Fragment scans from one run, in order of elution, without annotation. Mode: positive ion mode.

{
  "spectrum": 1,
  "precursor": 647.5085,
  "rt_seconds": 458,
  "mz": [337.1013, 643.4737, 644.4789, 645.4802],
  "intensity": [4, 11, 100, 44]
}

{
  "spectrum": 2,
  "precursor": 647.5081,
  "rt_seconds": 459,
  "mz": [643.4713, 644.4796, 645.4813],
  "intensity": [10, 100, 41]
}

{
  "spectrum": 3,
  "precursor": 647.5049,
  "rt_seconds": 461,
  "mz": [337.1033, 519.3312, 643.4741, 644.4785, 645.4822, 647.5001],
  "intensity": [9, 4, 13, 100, 50, 5]
}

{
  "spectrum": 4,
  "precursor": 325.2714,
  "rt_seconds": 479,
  "mz": [105.0666, 285.2769, 323.1946, 325.2714],
  "intensity": [11, 5, 8, 100]
}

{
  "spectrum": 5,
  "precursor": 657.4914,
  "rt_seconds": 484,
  "mz": [123.0816, 123.1164, 293.2167, 333.2038, 333.2343, 350.2453, 351.2488, 625.4777, 657.4910],
  "intensity": [2, 4, 4, 3, 2, 2, 2, 2, 100]
}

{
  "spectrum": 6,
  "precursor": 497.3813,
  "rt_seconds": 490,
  "mz": [494.5694, 495.5680, 497.3822],
  "intensity": [7, 13, 100]
}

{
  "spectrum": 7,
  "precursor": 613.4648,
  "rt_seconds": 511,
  "mz": [335.1624, 400.3204, 611.2767, 613.4651],
  "intensity": [1, 1, 2, 100]
}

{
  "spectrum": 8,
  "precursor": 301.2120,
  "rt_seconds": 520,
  "mz": [95.0842, 117.0900, 140.1464, 238.2247, 239.2351, 240.2392, 257.2447, 258.2528, 259.2529, 275.2598, 276.2589, 299.3116, 301.2116],
  "intensity": [5, 7, 8, 5, 6, 10, 32, 61, 9, 8, 23, 10, 100]
}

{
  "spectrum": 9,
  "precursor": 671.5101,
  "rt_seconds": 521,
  "mz": [671.5103],
  "intensity": [100]
}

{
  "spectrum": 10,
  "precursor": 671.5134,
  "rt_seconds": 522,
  "mz": [639.4792, 671.5118],
  "intensity": [1, 100]
}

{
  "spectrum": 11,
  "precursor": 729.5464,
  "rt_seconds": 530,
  "mz": [234.2730, 285.2034, 530.2860, 671.5076, 672.5137, 697.5104, 729.5494],
  "intensity": [1, 1, 1, 1, 1, 1, 100]
}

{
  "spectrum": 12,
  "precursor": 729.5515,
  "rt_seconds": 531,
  "mz": [484.3783, 729.5518],
  "intensity": [1, 100]
}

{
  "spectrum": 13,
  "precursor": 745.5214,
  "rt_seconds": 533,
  "mz": [234.1544, 295.2087, 743.5372, 745.5229],
  "intensity": [8, 5, 6, 100]
}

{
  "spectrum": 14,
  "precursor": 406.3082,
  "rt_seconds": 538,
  "mz": [404.3331, 406.3072],
  "intensity": [5, 100]
}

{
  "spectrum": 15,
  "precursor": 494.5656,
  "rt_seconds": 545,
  "mz": [494.5667],
  "intensity": [100]
}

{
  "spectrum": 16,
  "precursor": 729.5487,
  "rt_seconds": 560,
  "mz": [434.1541, 729.5476],
  "intensity": [4, 100]
}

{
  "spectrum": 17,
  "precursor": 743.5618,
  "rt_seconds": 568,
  "mz": [382.3062, 383.3126, 384.3126, 743.5635],
  "intensity": [100, 32, 6, 61]
}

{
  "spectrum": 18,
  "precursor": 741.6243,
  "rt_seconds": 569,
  "mz": [382.3067, 383.2527, 383.3099],
  "intensity": [100, 6, 48]
}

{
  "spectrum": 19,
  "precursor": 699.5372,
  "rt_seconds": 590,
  "mz": [699.3713, 699.5371],
  "intensity": [2, 100]
}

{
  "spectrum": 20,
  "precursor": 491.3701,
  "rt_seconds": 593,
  "mz": [450.3396, 477.4000, 491.3704],
  "intensity": [48, 46, 100]
}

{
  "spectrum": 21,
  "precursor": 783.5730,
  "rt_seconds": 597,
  "mz": [189.0158, 301.1403, 302.1416, 393.2982, 394.3012, 413.2647, 414.2697],
  "intensity": [5, 7, 4, 100, 28, 51, 13]
}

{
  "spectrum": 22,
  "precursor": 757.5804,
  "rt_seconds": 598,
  "mz": [171.1844, 337.1120, 365.1352, 366.1441, 413.2635, 741.6539, 755.5978, 757.5808],
  "intensity": [1, 1, 10, 3, 2, 1, 1, 100]
}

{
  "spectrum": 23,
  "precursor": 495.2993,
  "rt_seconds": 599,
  "mz": [270.3166, 413.2658, 414.2684, 418.3398, 492.4606, 493.3614, 493.4670, 495.3014],
  "intensity": [6, 10, 11, 3, 4, 3, 5, 100]
}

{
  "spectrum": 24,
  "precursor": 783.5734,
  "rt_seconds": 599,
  "mz": [281.1724, 301.1406, 393.2967, 394.3000, 413.2648, 414.2696, 415.2755],
  "intensity": [5, 8, 100, 18, 44, 15, 5]
}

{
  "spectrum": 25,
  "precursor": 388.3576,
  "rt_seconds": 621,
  "mz": [105.0710, 106.0760, 122.0943, 149.0234, 284.2932, 331.1495, 368.3404, 369.3202, 386.3456, 388.3588],
  "intensity": [22, 7, 5, 15, 7, 5, 5, 6, 6, 100]
}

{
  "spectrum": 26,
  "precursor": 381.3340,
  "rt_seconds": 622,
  "mz": [380.7783, 381.1839, 381.3347, 381.4140],
  "intensity": [3, 5, 100, 4]
}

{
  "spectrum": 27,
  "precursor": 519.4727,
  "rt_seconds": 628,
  "mz": [241.0683, 270.3155, 517.2603, 517.3824, 519.4723],
  "intensity": [25, 30, 19, 80, 100]
}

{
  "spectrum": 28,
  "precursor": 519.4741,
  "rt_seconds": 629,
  "mz": [270.3160, 517.3828, 519.4749],
  "intensity": [55, 65, 100]
}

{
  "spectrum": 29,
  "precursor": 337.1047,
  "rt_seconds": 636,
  "mz": [321.3152, 335.1865, 337.1054],
  "intensity": [9, 6, 100]
}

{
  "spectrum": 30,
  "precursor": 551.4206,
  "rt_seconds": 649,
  "mz": [147.1164, 513.4161, 515.4546, 516.4428, 551.4210],
  "intensity": [2, 3, 3, 3, 100]
}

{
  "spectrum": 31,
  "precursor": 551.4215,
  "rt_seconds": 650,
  "mz": [254.0974, 267.2611, 282.3116, 289.1794, 443.3730, 513.4251, 515.4438, 551.4215],
  "intensity": [2, 2, 1, 1, 2, 2, 3, 100]
}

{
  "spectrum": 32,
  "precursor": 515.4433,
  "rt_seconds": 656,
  "mz": [172.1035, 179.1150, 186.1134, 282.1318, 318.7990, 515.4449],
  "intensity": [7, 6, 9, 8, 7, 100]
}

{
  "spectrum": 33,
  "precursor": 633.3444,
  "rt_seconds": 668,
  "mz": [515.4442, 516.4475, 517.4506, 551.4285, 595.3557, 596.3474, 597.3699, 631.3432, 631.4413, 633.3440],
  "intensity": [34, 15, 9, 5, 13, 8, 5, 64, 5, 100]
}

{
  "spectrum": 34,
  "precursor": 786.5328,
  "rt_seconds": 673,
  "mz": [123.0911, 124.0872, 125.0831, 495.2642, 496.2663, 552.3217, 663.4575],
  "intensity": [14, 100, 20, 10, 6, 6, 5]
}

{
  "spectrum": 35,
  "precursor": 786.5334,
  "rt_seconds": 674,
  "mz": [123.0908, 124.0877, 125.0856, 127.0861, 495.2631, 551.3257, 663.4528, 664.4492, 783.6229],
  "intensity": [25, 100, 12, 5, 7, 7, 15, 8, 5]
}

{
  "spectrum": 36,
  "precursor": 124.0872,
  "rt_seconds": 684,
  "mz": [107.0597, 124.0863],
  "intensity": [8, 100]
}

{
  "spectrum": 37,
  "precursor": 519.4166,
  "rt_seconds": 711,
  "mz": [518.4527, 519.4124],
  "intensity": [34, 100]
}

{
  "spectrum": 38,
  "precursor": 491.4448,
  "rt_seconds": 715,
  "mz": [490.4380, 491.2946, 491.4458],
  "intensity": [25, 42, 100]
}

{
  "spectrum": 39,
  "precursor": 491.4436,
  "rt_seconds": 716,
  "mz": [242.2810, 491.4441],
  "intensity": [27, 100]
}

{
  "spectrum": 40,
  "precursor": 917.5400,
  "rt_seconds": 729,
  "mz": [448.2267, 476.2601, 477.2610, 519.2302, 520.2380, 531.2369, 536.2352, 549.2434, 550.2526, 559.2339, 576.2383, 579.2567, 590.2456, 591.2566, 592.2634, 593.2695, 607.2530, 608.2684, 609.2661, 610.2694, 639.2795, 917.5422],
  "intensity": [10, 10, 8, 10, 7, 17, 14, 15, 14, 15, 8, 11, 9, 68, 46, 10, 9, 12, 35, 26, 11, 100]
}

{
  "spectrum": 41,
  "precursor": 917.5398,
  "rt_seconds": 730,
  "mz": [448.2205, 480.2438, 492.2420, 518.2272, 519.2349, 520.2377, 531.2344, 548.2474, 549.2428, 559.2303, 560.2362, 565.2606, 579.2561, 591.2585, 592.2593, 607.2513, 608.2616, 609.2693, 610.2753, 639.2827, 899.5220, 917.5396],
  "intensity": [10, 9, 8, 12, 8, 9, 15, 9, 11, 12, 13, 9, 8, 92, 47, 12, 25, 35, 29, 8, 10, 100]
}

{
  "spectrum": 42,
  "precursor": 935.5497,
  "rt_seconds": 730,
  "mz": [452.2184, 465.2254, 466.2333, 476.2551, 493.2291, 503.2421, 504.2525, 506.2667, 519.2287, 534.2643, 535.2640, 551.2446, 552.2339, 579.2598, 580.2589, 581.2658, 607.2523, 638.2707, 639.2725, 667.2727, 735.3303, 935.5511],
  "intensity": [9, 14, 8, 9, 7, 28, 24, 10, 9, 30, 19, 14, 12, 34, 20, 8, 9, 13, 9, 9, 8, 100]
}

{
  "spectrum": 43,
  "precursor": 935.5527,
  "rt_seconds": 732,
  "mz": [465.2274, 476.2572, 493.2262, 503.2431, 504.2497, 505.2563, 506.2682, 507.2704, 534.2615, 535.2664, 536.2679, 551.2596, 552.2369, 565.2415, 579.2591, 580.2625, 581.2678, 625.2733, 638.2701, 639.2797, 667.2779, 935.5504],
  "intensity": [14, 11, 11, 29, 31, 9, 7, 11, 33, 15, 8, 13, 12, 9, 53, 16, 7, 6, 13, 9, 7, 100]
}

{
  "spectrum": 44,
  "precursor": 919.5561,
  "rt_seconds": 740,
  "mz": [477.2630, 478.2679, 491.2424, 506.2661, 518.2280, 519.2289, 519.2722, 531.2360, 535.2354, 536.2419, 549.2454, 563.2648, 564.2705, 578.2863, 579.2842, 591.2601, 604.2657, 608.2620, 609.2673, 610.2734, 917.5394, 919.5565],
  "intensity": [19, 10, 11, 18, 22, 13, 10, 14, 14, 19, 10, 30, 14, 20, 11, 35, 15, 18, 45, 11, 41, 100]
}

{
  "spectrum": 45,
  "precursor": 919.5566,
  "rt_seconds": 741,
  "mz": [477.2633, 491.2440, 492.2477, 503.2431, 506.2663, 507.2714, 518.2297, 519.2753, 535.2637, 536.2412, 549.2490, 563.2643, 564.2655, 578.2870, 579.2896, 591.2574, 604.2651, 605.2715, 609.2693, 622.2768, 651.2781, 919.5566],
  "intensity": [25, 13, 9, 9, 18, 11, 14, 11, 12, 13, 8, 24, 10, 27, 12, 12, 15, 8, 12, 12, 10, 100]
}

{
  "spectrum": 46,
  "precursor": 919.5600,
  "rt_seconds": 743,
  "mz": [477.2649, 491.2441, 492.2482, 503.2442, 506.2675, 507.2731, 518.2322, 519.2357, 519.2742, 534.2610, 535.2382, 535.2665, 536.2416, 563.2646, 564.2683, 578.2897, 579.2921, 591.2598, 604.2680, 622.2778, 651.2822, 919.5605],
  "intensity": [16, 14, 7, 6, 16, 11, 11, 6, 9, 6, 7, 9, 9, 19, 8, 23, 8, 8, 11, 13, 9, 100]
}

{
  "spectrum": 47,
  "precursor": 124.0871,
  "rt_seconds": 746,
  "mz": [107.0635, 124.0872],
  "intensity": [6, 100]
}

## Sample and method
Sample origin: Cyanobacteria
Mass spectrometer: maXis
Study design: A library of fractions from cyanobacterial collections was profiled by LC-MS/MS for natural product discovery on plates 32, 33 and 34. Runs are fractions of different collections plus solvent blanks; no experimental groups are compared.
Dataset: Cyanobacteria Plate 32 33 34
